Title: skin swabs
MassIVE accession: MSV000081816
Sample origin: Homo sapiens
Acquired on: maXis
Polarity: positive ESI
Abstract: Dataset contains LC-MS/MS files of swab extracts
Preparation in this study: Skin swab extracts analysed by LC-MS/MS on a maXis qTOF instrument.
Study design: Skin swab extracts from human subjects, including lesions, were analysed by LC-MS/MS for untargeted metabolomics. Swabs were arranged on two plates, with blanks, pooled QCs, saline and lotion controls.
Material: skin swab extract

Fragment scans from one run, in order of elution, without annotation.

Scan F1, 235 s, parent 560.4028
87.0343 16
87.0421 15
99.0434 14
103.0747 16
147.1025 22
161.1163 16
168.1045 16
175.1015 16
188.1288 16
280.1831 14
353.2577 15
393.2141 14
437.2967 16
469.2843 15
487.2667 15
543.3810 60
558.3158 16
560.4029 100

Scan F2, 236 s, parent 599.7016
89.0575 60
94.0316 19
124.0789 36
131.0662 29
133.0836 84
175.0917 30
177.1133 100
190.1076 17
222.1369 20
228.1203 17
308.1743 18
309.1900 19
314.8774 25
371.1809 27
375.2024 24
547.3387 20
554.3279 19
592.6753 17

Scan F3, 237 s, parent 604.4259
89.0637 13
133.0865 56
144.0795 12
147.1018 33
177.0501 11
177.1087 30
178.1146 11
206.1404 14
221.1422 21
261.1345 11
293.1970 11
366.2010 11
401.2007 19
587.3979 24
588.4074 14
599.3298 12
602.4064 11
604.4317 100

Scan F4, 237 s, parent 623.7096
87.0419 9
89.0590 74
102.0665 21
113.0593 8
133.0853 100
134.0884 12
155.1015 14
159.1110 8
177.1101 67
178.1148 17
199.1271 13
221.1383 29
239.1486 8
243.1492 28
265.1653 28
309.1922 20
540.0017 8
622.0258 51

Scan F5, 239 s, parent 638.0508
89.0580 47
102.0672 15
117.0830 20
132.0767 15
133.0857 59
155.1040 26
166.0897 17
177.1114 100
243.1498 21
291.1401 14
309.1841 16
316.8484 15
353.2259 16
405.2461 17
444.2637 15
454.2766 17
538.3529 16
570.3240 14

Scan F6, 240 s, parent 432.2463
80.9487 16
95.0845 19
131.0701 15
170.1165 20
171.9662 25
177.1123 15
181.1301 19
210.1485 28
228.1201 100
236.1062 18
275.1974 21
291.1097 19
295.6971 19
311.2256 42
387.9087 18
397.2070 16
414.2449 26
425.1630 22

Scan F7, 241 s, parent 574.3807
87.0420 17
133.0840 16
150.1357 19
159.0551 20
159.1030 18
166.0936 17
177.0528 22
177.1081 23
193.0530 100
194.0551 25
228.1130 19
329.1794 15
347.0709 14
369.1838 16
371.1905 21
380.2259 15
384.1705 14
574.3807 50

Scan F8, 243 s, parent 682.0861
89.0597 72
104.0529 61
131.0720 86
133.0811 82
134.0905 56
168.1019 53
177.1122 74
195.0987 53
220.1365 47
221.1406 100
243.1509 50
265.1609 56
441.7596 50
522.3273 73
560.2180 51
664.2755 47
665.4152 49
672.5510 49

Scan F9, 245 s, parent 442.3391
89.0567 18
100.0865 16
117.0910 17
133.0856 22
175.1330 57
228.1096 15
233.1742 36
249.0296 16
283.1701 29
303.1541 25
341.2468 16
353.1864 15
365.1968 18
422.2509 22
425.3107 100
426.3068 20
427.2118 18
440.2404 20

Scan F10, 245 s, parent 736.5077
89.0579 43
133.0802 32
178.1126 17
185.0993 17
226.1551 19
342.1749 19
366.1737 17
375.2095 30
409.2011 19
691.3217 17
696.3826 19
710.7939 20
719.5277 17
728.3902 21
730.3821 17
733.2231 18
734.4156 18
736.5048 100

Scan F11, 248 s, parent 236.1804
131.0873 28
138.0141 25
145.0836 9
171.1133 100
172.1120 19
183.1717 22
185.1723 28
212.9601 26
219.1356 32
220.1412 32
226.2197 25
228.1408 12
236.1772 82

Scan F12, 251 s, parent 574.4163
103.0724 16
131.0698 19
133.0832 21
136.1198 13
169.1110 20
199.1300 16
206.1468 25
239.1209 17
319.1823 16
371.1122 15
415.1444 15
429.2124 14
531.1080 17
557.3723 16
559.4180 19
572.2568 20
572.2792 16
574.4208 100

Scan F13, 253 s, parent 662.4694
89.0594 10
97.0680 11
103.0380 11
103.0748 15
127.0765 11
133.0818 23
147.0994 11
161.1151 11
177.1118 21
199.1202 11
221.1379 10
263.1514 11
304.1319 13
315.1743 10
365.2505 10
450.1303 11
530.0075 10
662.4675 100

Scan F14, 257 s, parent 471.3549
107.0887 20
111.0636 21
125.0968 20
143.1149 23
159.1439 25
161.1299 22
191.1220 20
209.1202 21
226.2229 22
239.1468 25
349.1098 23
352.2977 100
353.2967 23
397.2757 25
417.1961 30
425.3486 23
469.1820 21
471.3509 88

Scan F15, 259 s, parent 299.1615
85.0702 16
95.0836 18
120.0810 14
121.1011 20
149.1304 15
171.1208 21
173.1350 19
237.1552 32
237.1835 17
245.1538 22
247.1696 16
253.1953 31
255.2074 18
263.1591 19
269.1806 19
279.2361 15
297.1841 51
299.1606 100

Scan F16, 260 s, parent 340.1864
200.1174 36
201.1649 47
206.1435 39
238.2144 31
253.1226 34
259.1712 49
293.1838 27
298.1510 32
299.1615 100
303.1595 32
315.1250 31
315.1597 32
317.1609 27
321.2053 71
323.1789 27
323.2011 33
338.2290 39
340.1831 60

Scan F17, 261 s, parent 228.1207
187.1147 10
209.1508 13
228.1171 100

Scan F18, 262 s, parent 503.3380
80.0536 12
131.0886 8
133.0874 12
146.0542 7
177.1132 12
189.1583 11
193.0473 9
213.1273 7
313.1764 8
347.1602 6
385.7054 8
421.2711 7
438.3109 11
439.2915 6
467.3071 7
486.3335 8
488.7671 8
503.3356 100

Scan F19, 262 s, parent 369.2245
103.0363 26
167.1098 32
185.1245 37
186.1363 31
222.1159 30
228.1178 25
243.0951 24
257.1028 36
259.1235 82
271.1682 34
305.0710 100
305.2142 27
306.0732 24
323.0775 89
327.1930 26
331.1971 27
333.1832 26
341.6544 29

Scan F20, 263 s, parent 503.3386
97.0653 10
133.0832 16
135.1193 13
149.1311 10
193.0517 11
197.0239 11
228.1212 11
249.2610 12
279.1006 11
307.2002 15
323.2369 11
330.2165 10
355.1268 14
453.7681 11
455.3109 11
487.3429 19
501.3161 14
503.3376 100

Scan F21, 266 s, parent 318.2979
91.0586 5
98.1042 4
121.0982 5
171.0762 7
193.1025 5
199.1544 6
201.1277 12
217.0810 5
219.1971 4
273.1833 8
273.2217 10
277.1688 8
278.1793 4
279.1578 4
284.2195 5
299.1916 5
301.2201 8
318.3000 100

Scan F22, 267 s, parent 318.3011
109.1013 8
121.0620 7
129.0910 9
188.1121 11
188.1354 7
199.1510 9
213.1641 10
217.1599 10
255.2110 12
256.2083 11
271.1668 8
271.2002 7
289.2106 11
299.2049 13
300.1939 11
301.2101 28
316.1637 12
318.3003 100

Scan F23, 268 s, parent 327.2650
127.0755 8
149.0978 13
159.1141 10
167.1405 10
171.1150 11
207.1004 5
211.1315 15
219.0953 10
226.1905 9
265.1624 9
267.2632 8
275.1492 11
287.9410 9
308.1793 11
311.1742 13
311.2145 9
323.2744 6
327.2647 100

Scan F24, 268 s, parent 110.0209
87.0061 48
87.5066 20
89.5081 26
95.5088 8
98.5114 100
99.0686 7
110.0175 6

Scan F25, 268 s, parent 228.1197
91.0471 16
96.0887 9
111.0792 8
133.9616 15
165.1613 6
167.0789 2
175.1466 26
175.9793 5
186.9563 8
193.1584 10
209.1463 9
210.1833 8
211.0053 12
211.1668 21
228.1186 100

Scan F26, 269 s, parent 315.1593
91.0538 26
123.1162 31
124.0889 23
169.0983 27
175.1118 26
183.1139 41
185.1315 35
197.1282 56
211.1499 26
240.1430 24
243.1387 31
243.2141 24
246.1165 26
251.1764 38
253.1996 43
255.2051 41
271.2043 100
299.2018 57

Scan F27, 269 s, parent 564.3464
89.0560 28
133.0878 31
178.1171 18
193.0428 17
205.1800 15
227.2203 30
228.1205 100
233.0663 44
265.1656 16
269.1438 17
286.1030 18
287.2696 35
359.1732 16
424.4751 20
440.0814 16
521.5100 17
561.3687 21
562.3441 24

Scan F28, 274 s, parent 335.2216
132.0838 11
177.1246 27
189.1672 11
218.9110 18
219.1475 11
226.2225 23
229.1951 18
243.2117 27
245.1891 24
253.1943 25
269.1902 21
271.2013 37
287.1984 33
289.2118 98
290.2225 14
317.2082 37
319.1851 14
333.2058 100

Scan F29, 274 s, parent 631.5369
110.0695 30
133.0846 58
155.0780 31
167.1011 30
174.0711 40
177.1109 70
182.0553 31
193.0511 42
199.1244 50
226.2167 100
237.0761 46
238.0815 37
243.1656 41
287.2708 85
297.1664 40
369.1544 34
432.2737 29
442.6843 30

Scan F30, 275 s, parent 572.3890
89.0580 18
117.0886 24
133.0876 100
135.0992 22
193.0493 67
199.1269 28
206.0495 17
237.0740 29
261.0384 18
263.1454 18
367.2624 48
417.2200 17
429.1222 31
477.3924 16
519.5934 29
534.2302 22
569.2800 24
570.3575 26

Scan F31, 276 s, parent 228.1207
93.0692 35
97.0642 21
97.1005 26
99.0398 25
105.9474 7
107.0823 18
121.1005 38
131.0867 19
143.1054 21
163.1482 53
167.1046 12
173.1347 55
181.1554 18
181.1886 24
182.1612 24
186.9573 26
200.9698 24
228.1172 100

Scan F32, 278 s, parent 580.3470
100.1137 9
123.0802 9
193.0492 9
207.0281 10
228.1201 100
229.1218 10
237.0836 11
238.2135 9
253.1740 9
319.1563 10
325.1273 12
365.2875 9
373.2159 9
375.2032 9
429.1207 11
529.1508 10
568.3250 14
580.3394 12

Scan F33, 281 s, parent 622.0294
89.0551 15
110.0358 7
177.1131 10
191.0880 6
193.0480 6
221.0779 7
265.1756 6
297.2572 6
311.9554 6
323.1715 8
351.9588 8
415.9668 5
501.7331 6
503.3093 7
554.6719 6
602.4053 6
613.3492 6
622.0291 100

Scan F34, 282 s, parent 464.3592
119.0860 10
122.0344 5
146.0785 16
205.1451 5
213.1597 5
214.1333 4
226.2608 5
228.1223 6
238.1492 6
250.1603 5
266.1501 5
321.2111 5
337.1892 4
347.2505 4
355.1219 4
363.2185 4
431.3503 4
464.3594 100

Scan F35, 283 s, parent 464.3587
147.0816 26
165.0972 57
209.1350 37
219.1608 28
228.1167 23
242.2392 23
267.1666 30
273.1646 23
284.1341 23
293.2104 22
311.1737 28
332.2063 22
351.2243 32
387.2374 24
387.2844 28
397.2470 27
448.2530 27
464.3599 100

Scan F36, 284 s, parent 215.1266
105.0541 100
179.1369 25
196.8660 5

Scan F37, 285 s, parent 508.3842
89.0554 23
101.0607 20
156.9237 16
161.1136 16
185.0813 21
193.0876 16
227.0803 23
238.0635 19
257.1907 22
386.0989 20
392.1194 20
470.3333 21
480.6615 22
481.2104 19
484.5850 23
492.3481 26
493.3582 32
508.3799 100

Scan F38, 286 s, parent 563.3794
89.0599 9
121.0895 6
133.0793 12
177.0615 9
201.1059 7
228.1226 24
229.1214 8
243.1469 6
282.1204 8
343.0803 6
345.2011 6
355.2337 6
359.2141 12
394.1653 6
545.3239 7
560.3989 9
561.3433 8
563.3771 100

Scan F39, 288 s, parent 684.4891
133.0884 6
177.1144 4
219.0678 3
232.1549 4
298.1768 3
345.2008 63
346.2050 23
347.2078 5
349.1900 5
359.2181 29
360.2208 12
361.1953 3
363.1769 4
386.2369 6
416.2589 3
470.2967 5
516.2971 3
684.4893 100

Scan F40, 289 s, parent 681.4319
193.0548 3
226.2145 4
272.2597 5
343.1885 11
345.2043 100
346.2044 28
357.2046 6
359.2169 9
360.2370 3
386.2330 5
679.4304 9
681.4392 5

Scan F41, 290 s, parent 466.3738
101.0623 15
161.1062 4
164.0875 4
220.1521 7
232.1489 5
305.2273 3
312.2015 5
355.1639 4
374.3249 9
405.2998 7
406.9888 4
408.1133 4
445.2930 5
448.3432 5
463.8022 10
464.3194 7
464.3939 5
466.3757 100

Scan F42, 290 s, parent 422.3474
123.1143 11
142.0440 9
193.1039 8
236.1710 9
243.2483 9
255.0686 8
256.2693 7
257.1451 8
300.0981 10
300.1743 9
317.1665 8
343.2499 8
344.3229 10
345.3161 7
375.2587 7
407.0396 7
420.2931 11
422.3479 100

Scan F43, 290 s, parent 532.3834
177.1101 8
219.1426 8
231.1123 8
232.1178 10
237.0848 10
243.1191 22
244.1227 11
272.1410 14
288.1438 9
304.1703 8
356.2756 19
364.1943 80
365.1958 13
400.2950 12
443.3217 10
444.3291 34
530.3679 10
532.3820 100

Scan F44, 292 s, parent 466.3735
101.0577 5
133.0776 3
143.0979 4
143.1110 4
180.0309 4
242.2483 13
286.2749 3
286.2991 4
356.7103 3
409.2732 4
418.3564 9
419.3700 5
463.7600 3
463.7970 5
464.2594 4
464.3033 4
464.3596 9
466.3743 100

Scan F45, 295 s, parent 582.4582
87.0410 4
89.0535 4
103.0735 6
133.0851 5
177.1096 4
206.0562 5
267.1082 3
293.2034 4
295.2005 3
375.2166 12
388.3361 21
389.3442 4
390.3454 4
432.3690 7
479.1889 3
559.1884 3
579.0829 4
582.4564 100

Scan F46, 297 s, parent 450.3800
89.0737 2
187.1056 2
212.2363 35
213.2376 3
217.1978 1
229.1312 2
255.2114 2
321.1766 2
341.7034 2
380.2474 2
380.3599 1
384.0926 2
389.0955 2
413.1664 2
431.2618 2
433.2578 2
448.2539 2
450.3778 100

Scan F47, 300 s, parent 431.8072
133.0834 59
147.1011 23
205.1371 26
228.1190 100
235.0556 22
267.6998 36
304.2438 23
315.1519 29
315.2441 25
325.2591 23
331.2079 25
366.8228 21
371.1885 26
408.7125 34
411.2343 21
413.2820 21
415.2643 37
430.2147 52

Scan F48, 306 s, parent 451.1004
85.0650 77
101.0597 77
103.0404 73
118.0874 66
145.0979 67
175.1368 66
195.1185 100
199.9174 64
213.1986 65
236.1728 69
247.1236 69
261.1051 92
271.2039 62
341.3803 87
359.2051 61
406.3290 84
435.3236 67
449.3614 61

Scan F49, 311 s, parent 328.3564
91.0559 5
97.0967 3
107.0817 3
127.0873 4
145.0970 5
194.8677 3
213.1651 3
226.2117 3
227.0956 3
227.1996 5
229.0090 3
267.2646 3
269.2112 2
273.1852 3
285.1946 3
312.2004 3
326.3396 15
328.3575 100

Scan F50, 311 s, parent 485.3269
103.0738 8
131.1134 8
145.0991 10
147.1034 9
217.1573 11
230.2483 10
233.1493 11
242.1460 8
297.0686 8
333.2024 10
393.1979 11
439.3337 10
449.3055 8
483.2578 11
483.2964 10
483.3369 8
483.8043 17
485.3254 100

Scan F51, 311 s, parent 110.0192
89.5055 92
98.5121 100

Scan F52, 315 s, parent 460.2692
109.0998 5
119.0843 64
120.0913 11
133.0656 8
135.0793 18
222.1078 5
231.1207 5
270.2471 8
281.1380 21
282.1401 5
290.1228 5
370.2545 5
396.8108 5
415.2147 100
415.2694 5
416.2156 35
441.3879 5
460.2680 33

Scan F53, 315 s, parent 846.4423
119.0875 18
120.0904 17
135.0809 20
235.1338 10
281.1450 14
357.2044 12
359.2168 11
415.2148 100
432.2389 47
433.2426 14
437.1937 39
511.2995 20
557.3834 11
675.9929 13
698.8399 14
808.0209 13
822.3942 24
844.4954 12

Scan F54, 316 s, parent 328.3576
127.0859 3
144.9361 3
187.1366 2
195.0149 2
226.2137 2
241.2200 3
252.2852 2
268.2538 2
270.2435 2
285.2723 2
296.1702 2
306.7086 2
309.2541 22
309.8265 3
310.2514 3
311.2662 3
326.3411 2
328.3585 100

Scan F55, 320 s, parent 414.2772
93.0799 12
119.0844 53
124.0311 9
127.0743 12
135.0841 11
141.0892 10
206.1020 9
210.0977 10
281.1586 11
285.0909 11
322.2160 11
323.2589 38
324.2668 13
329.2047 9
373.2076 9
397.2732 12
412.3405 34
414.2737 100

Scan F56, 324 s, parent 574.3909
113.0603 5
135.1153 4
172.0011 5
183.1118 4
209.1659 4
249.1817 5
260.1613 5
275.1247 6
297.0351 4
335.7419 4
365.7238 4
383.2418 4
427.7621 5
430.7828 5
468.3311 4
560.4017 5
571.8470 4
574.3895 100

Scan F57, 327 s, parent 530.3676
161.1158 4
175.0927 4
183.1022 5
188.1268 6
201.1205 6
221.1178 4
226.2177 4
227.2196 5
259.1618 4
327.2543 4
396.8556 5
429.1178 4
451.1309 5
463.2957 5
483.3037 7
528.3339 5
528.4085 5
530.3664 100

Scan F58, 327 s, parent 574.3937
103.0675 7
104.0778 7
133.0854 10
145.1189 8
157.1259 7
177.1102 10
207.1336 11
244.1470 10
265.1605 8
302.1025 7
343.1466 8
478.2755 11
492.0432 7
499.8558 9
554.4247 12
572.3620 16
572.6694 7
574.3954 100

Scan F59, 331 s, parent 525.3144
119.0826 30
139.0357 33
177.1066 35
197.1158 46
270.2390 29
299.1304 28
331.1924 40
372.1943 26
414.2882 28
441.2517 47
458.2837 32
481.2881 100
482.2965 87
483.3012 32
505.3143 31
522.3337 41
522.5958 30
525.3170 91

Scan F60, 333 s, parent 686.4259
133.0877 9
141.1231 4
171.0955 4
175.0569 5
175.0988 6
213.0878 4
226.0994 4
228.1197 100
229.1247 11
303.1013 4
307.2655 5
335.2275 12
339.1895 9
371.2924 5
525.3522 5
644.5293 6
677.4139 7
684.3699 5

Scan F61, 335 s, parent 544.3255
102.0639 6
148.1035 6
165.0349 6
177.1092 7
203.0927 6
210.1089 6
228.1206 100
229.1229 14
258.2817 15
271.1788 7
335.2202 5
339.7033 6
356.1798 6
414.2318 6
424.4795 9
441.3373 6
450.7295 6
500.3508 6

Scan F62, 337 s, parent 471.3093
120.0878 14
123.0409 15
128.0825 14
133.0966 14
177.1236 15
188.1027 15
188.1615 17
217.1984 16
227.1630 17
252.2344 16
358.2979 15
366.7540 19
367.7403 15
437.1664 17
451.3144 16
453.3473 53
469.2686 22
471.3023 100

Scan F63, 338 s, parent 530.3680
89.0601 17
94.0682 8
111.1079 7
127.1508 9
167.0641 9
175.1528 7
223.1765 9
261.0392 7
261.1350 7
327.2249 8
441.3101 8
445.2470 8
457.6949 9
494.3114 8
527.3221 12
528.3348 7
528.4022 21
530.3673 100

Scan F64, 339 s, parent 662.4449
89.0593 5
178.1144 5
191.1227 5
193.0466 5
209.1044 5
305.2984 5
336.1925 6
341.2002 7
349.1607 6
350.2335 5
359.0795 5
382.2568 9
429.2176 7
539.3896 5
602.0304 5
659.3004 4
660.4854 12
662.4446 100

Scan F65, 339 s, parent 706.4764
166.0790 6
203.1344 6
258.0614 6
269.1781 7
292.6949 11
297.2326 7
304.2995 9
305.3036 11
319.2241 8
377.1950 10
399.1783 18
430.2028 6
525.2904 8
623.3739 7
703.4257 11
704.4197 8
704.5030 18
706.4725 100

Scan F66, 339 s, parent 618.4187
133.0863 15
164.9697 6
176.1078 7
177.1229 7
221.1357 6
223.1465 6
254.2210 6
254.2585 7
268.1385 8
296.1551 6
307.2167 8
325.1496 7
331.9543 8
391.9751 7
415.2505 7
616.3347 6
616.4562 12
618.4176 100

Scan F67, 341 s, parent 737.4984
117.0906 12
173.0941 13
177.1116 12
297.2376 29
304.2973 25
315.1978 46
316.1985 14
327.2524 17
341.2697 83
342.2715 36
399.1790 14
421.2204 50
424.2312 14
453.1857 13
667.3833 14
681.5552 15
735.3292 17
737.5021 100

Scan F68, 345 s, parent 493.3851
111.0793 31
133.0833 55
166.0806 30
185.1293 33
212.2386 33
228.1208 39
229.1184 29
249.2369 30
255.2397 80
272.1765 32
274.1757 31
277.1015 32
365.3347 35
408.1768 33
442.3700 35
450.3793 93
490.3281 33
493.3917 100

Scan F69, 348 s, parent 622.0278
89.0576 6
111.1069 6
181.0081 6
249.9342 6
271.9940 6
314.1120 6
326.2587 5
327.1984 8
413.9747 6
479.2250 6
499.3651 5
540.0044 7
581.2361 5
619.3067 8
619.3223 10
619.4034 9
620.4160 7
622.0331 100

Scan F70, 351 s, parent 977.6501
319.2301 3
323.2017 5
341.2081 100
342.2117 23
343.2206 5
382.2341 4
659.4291 41
660.4276 19
661.4356 5

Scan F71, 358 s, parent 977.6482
341.2067 100
342.2112 24
382.2322 4
659.4269 35
660.4316 16
661.4334 4

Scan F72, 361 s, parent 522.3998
240.2308 100
241.2339 16
478.3730 17
479.3735 5
522.3998 67

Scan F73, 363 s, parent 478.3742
117.0957 5
196.1319 6
212.2523 6
240.2317 92
241.2309 23
355.2882 7
356.2776 7
397.2877 10
399.3074 100
400.3110 17
434.3468 6
435.2438 12
450.3669 8
461.0602 5
462.3370 11
462.3794 6
475.2696 5
478.3725 80

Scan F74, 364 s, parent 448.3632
212.2362 3
254.2465 100
255.2486 16
448.3617 22
